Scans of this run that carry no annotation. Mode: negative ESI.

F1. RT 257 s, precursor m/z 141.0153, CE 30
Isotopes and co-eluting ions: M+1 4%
[70.1259,78]|[72.2958,69]|[141.0190,100]

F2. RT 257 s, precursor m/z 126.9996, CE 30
[78.7562,100]|[87.3604,87]

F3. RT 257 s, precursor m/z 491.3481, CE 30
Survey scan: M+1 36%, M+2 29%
[88.0429,54]|[270.7025,60]|[391.2297,71]|[391.7432,70]|[391.8007,63]|[408.8153,100]|[409.2428,80]|[489.4803,68]

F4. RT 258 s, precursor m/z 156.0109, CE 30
[78.9719,2]|[79.9795,2]|[92.0489,51]|[156.0109,100]

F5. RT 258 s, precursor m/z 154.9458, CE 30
[72.9914,1]|[154.9457,100]

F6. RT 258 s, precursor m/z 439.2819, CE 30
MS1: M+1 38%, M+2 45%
[73.0589,54]|[83.0487,67]|[210.9341,53]|[228.1167,56]|[356.8600,100]|[401.3813,60]

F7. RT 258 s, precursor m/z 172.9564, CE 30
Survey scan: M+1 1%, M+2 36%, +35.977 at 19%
[154.9458,100]|[172.9564,19]

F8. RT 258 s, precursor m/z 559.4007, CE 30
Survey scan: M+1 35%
[199.1691,100]|[304.2122,39]|[490.9106,10]

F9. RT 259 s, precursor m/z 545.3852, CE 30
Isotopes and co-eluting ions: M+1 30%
[104.0834,100]|[188.0294,91]|[190.8397,84]|[215.9707,89]|[345.4131,79]|[510.3825,88]

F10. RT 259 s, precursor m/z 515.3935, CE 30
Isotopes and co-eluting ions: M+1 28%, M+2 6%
[70.6762,69]|[75.6544,85]|[103.9304,79]|[163.1566,89]|[203.5757,100]|[228.4914,75]|[260.6873,79]|[274.1229,76]

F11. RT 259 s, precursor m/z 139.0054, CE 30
[70.1638,5]|[76.1516,4]|[91.4501,4]|[96.9585,100]|[99.1829,4]|[139.0051,28]

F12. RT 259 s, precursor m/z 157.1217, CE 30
[75.0073,10]|[93.0525,5]|[96.9749,5]|[98.9374,18]|[113.0956,4]|[113.9246,61]|[124.1527,2]|[148.9396,2]|[157.1218,100]

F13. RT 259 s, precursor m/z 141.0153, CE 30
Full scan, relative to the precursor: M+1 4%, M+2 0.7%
[70.9000,73]|[70.9662,87]|[71.1070,77]|[77.2486,77]|[78.0463,100]|[107.5479,86]|[113.8135,77]

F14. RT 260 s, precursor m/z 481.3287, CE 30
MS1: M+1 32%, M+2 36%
[139.9352,22]|[391.2326,100]|[396.4566,20]

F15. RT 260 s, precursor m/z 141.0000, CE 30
[70.9123,90]|[92.8738,92]|[104.1319,100]

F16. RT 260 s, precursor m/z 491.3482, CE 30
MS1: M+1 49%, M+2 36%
[93.9419,61]|[112.8753,58]|[155.0166,69]|[244.0467,71]|[251.8790,78]|[262.8297,62]|[266.9006,65]|[409.2408,100]

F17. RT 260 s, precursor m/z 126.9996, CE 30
[99.0269,100]|[112.7673,85]|[113.2361,100]

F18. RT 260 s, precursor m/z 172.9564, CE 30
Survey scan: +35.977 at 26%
[154.9457,100]|[172.9564,21]

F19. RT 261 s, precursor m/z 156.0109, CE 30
[78.9717,2]|[79.9795,4]|[92.0490,47]|[156.0108,100]

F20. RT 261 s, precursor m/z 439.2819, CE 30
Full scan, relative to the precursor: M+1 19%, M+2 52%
[83.0487,100]|[85.8733,20]|[109.0597,20]|[123.9508,19]|[154.1737,23]|[178.9498,24]|[356.8616,33]

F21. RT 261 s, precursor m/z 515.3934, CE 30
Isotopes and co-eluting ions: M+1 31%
[102.0557,79]|[201.2105,83]|[201.2278,100]|[304.9180,77]|[428.8342,93]|[455.9865,73]

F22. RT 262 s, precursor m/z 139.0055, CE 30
[96.9584,100]|[110.0308,4]|[139.0055,31]

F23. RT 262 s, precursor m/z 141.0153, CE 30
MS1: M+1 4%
[71.5415,86]|[88.4023,100]|[123.2974,96]

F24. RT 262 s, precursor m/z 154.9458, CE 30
[72.9914,4]|[154.9458,100]

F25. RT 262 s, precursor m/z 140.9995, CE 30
[70.6440,94]|[109.2102,100]

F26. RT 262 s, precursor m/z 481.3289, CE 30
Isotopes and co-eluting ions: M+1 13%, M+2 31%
[89.1725,57]|[108.8208,61]|[117.4133,55]|[202.6126,57]|[391.2325,100]|[406.4416,81]

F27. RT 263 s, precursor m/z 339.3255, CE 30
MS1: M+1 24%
[256.9036,1]|[339.3253,100]

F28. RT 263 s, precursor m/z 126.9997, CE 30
[80.4970,87]|[121.1759,100]

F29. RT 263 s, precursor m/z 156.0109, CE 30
[79.9796,2]|[92.0489,41]|[156.0108,100]

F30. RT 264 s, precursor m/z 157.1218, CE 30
[75.0072,5]|[96.9746,5]|[98.9376,12]|[113.0961,4]|[113.9247,63]|[157.1219,100]

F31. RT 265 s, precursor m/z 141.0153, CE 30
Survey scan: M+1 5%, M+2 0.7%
[93.9266,98]|[118.8007,100]

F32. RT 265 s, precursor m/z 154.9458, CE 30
[72.9915,2]|[154.9458,100]

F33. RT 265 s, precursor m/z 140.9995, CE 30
[84.0959,81]|[85.9590,84]|[90.0087,86]|[90.1147,74]|[90.9786,94]|[97.8849,74]|[98.9468,80]|[111.1105,76]|[116.1206,92]|[125.8828,100]|[128.0139,93]|[132.8227,84]

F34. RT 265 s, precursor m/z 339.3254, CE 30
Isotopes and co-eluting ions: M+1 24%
[84.8290,1]|[339.3253,100]

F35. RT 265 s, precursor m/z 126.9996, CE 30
[84.3028,99]|[90.6211,100]|[111.7824,78]|[124.0862,94]

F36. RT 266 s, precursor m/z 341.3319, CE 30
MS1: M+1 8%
[78.9426,1]|[176.9868,1]|[202.9520,1]|[267.0291,1]|[308.3788,1]|[341.3319,100]

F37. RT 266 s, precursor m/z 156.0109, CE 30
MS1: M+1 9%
[78.9717,2]|[79.9796,2]|[92.0490,46]|[156.0109,100]

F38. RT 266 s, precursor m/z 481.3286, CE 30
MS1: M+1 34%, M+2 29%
[117.9057,53]|[129.9845,43]|[202.9656,49]|[225.8696,44]|[304.3536,50]|[344.7922,48]|[391.2322,100]

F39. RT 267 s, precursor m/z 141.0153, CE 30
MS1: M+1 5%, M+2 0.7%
[88.0245,93]|[97.4825,75]|[99.5961,100]|[101.4152,79]

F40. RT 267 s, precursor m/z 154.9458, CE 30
[72.9912,3]|[98.0173,1]|[154.9458,100]

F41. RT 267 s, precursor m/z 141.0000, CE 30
[93.3207,100]|[98.3353,93]

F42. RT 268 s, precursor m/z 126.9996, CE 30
[120.4275,100]

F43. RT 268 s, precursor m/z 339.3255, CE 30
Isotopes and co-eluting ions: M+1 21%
[256.9031,1]|[339.3253,100]

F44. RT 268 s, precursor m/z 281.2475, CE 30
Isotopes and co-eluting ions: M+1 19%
[201.1077,1]|[281.2476,100]

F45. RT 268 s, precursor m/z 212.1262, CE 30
[92.0490,32]|[136.0422,26]|[141.0000,36]|[146.0959,48]|[148.1115,100]|[156.0109,25]|[212.1234,11]

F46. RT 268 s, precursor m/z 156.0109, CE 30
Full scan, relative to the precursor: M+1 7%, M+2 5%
[79.9794,2]|[92.0490,50]|[156.0109,100]

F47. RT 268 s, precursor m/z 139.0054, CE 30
[82.2946,3]|[84.4748,4]|[89.2111,4]|[96.9584,100]|[99.0106,5]|[117.2997,4]|[139.0052,23]

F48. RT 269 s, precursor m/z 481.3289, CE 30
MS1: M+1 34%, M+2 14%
[110.0219,26]|[202.9619,32]|[382.6630,26]|[391.2330,100]

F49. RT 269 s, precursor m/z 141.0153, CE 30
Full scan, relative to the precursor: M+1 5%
[76.8738,83]|[79.0104,88]|[81.0950,78]|[89.0960,88]|[95.9478,89]|[106.8711,95]|[110.1434,98]|[113.9926,84]|[121.0051,100]|[139.1030,91]|[141.0189,100]

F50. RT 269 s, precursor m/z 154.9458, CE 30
[72.9915,1]|[110.1002,1]|[154.9457,100]

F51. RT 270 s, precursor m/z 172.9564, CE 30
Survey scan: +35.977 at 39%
[154.9458,100]|[172.9564,21]

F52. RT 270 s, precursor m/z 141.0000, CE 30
[75.8365,89]|[97.8901,100]

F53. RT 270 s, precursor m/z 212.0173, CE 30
[92.0490,34]|[136.0421,25]|[140.9999,35]|[146.0959,53]|[148.1116,100]|[156.0109,25]

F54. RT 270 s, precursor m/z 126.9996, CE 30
[120.5553,100]

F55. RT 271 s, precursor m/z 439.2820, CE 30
[90.1567,76]|[95.1743,74]|[170.7161,100]|[202.9594,94]|[263.0237,91]|[408.9987,90]

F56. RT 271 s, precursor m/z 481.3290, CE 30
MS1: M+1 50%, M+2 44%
[134.8889,44]|[157.1511,42]|[203.7670,44]|[370.1358,47]|[391.2324,100]

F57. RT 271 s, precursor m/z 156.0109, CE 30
[79.9795,4]|[92.0490,48]|[156.0109,100]

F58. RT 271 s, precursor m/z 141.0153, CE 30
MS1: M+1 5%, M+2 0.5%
[72.1562,100]|[79.7724,89]|[81.4548,93]|[84.7847,89]|[88.6546,96]|[119.3084,86]|[125.4056,93]

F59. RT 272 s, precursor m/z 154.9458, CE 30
[72.9913,3]|[84.0646,1]|[87.1031,1]|[154.9458,100]

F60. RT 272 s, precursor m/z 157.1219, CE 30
[75.0072,6]|[92.0490,3]|[93.0523,5]|[96.9749,4]|[98.9375,14]|[113.0953,3]|[113.9246,63]|[139.0749,3]|[157.1219,100]

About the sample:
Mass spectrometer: Thermo Q Exactive Plus Orbitrap
Preparation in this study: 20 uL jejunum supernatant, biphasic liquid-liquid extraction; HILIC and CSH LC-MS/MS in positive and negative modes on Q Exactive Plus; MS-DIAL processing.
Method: CSH, negative mode
Run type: pooled QC
This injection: material: Jejunum
Title: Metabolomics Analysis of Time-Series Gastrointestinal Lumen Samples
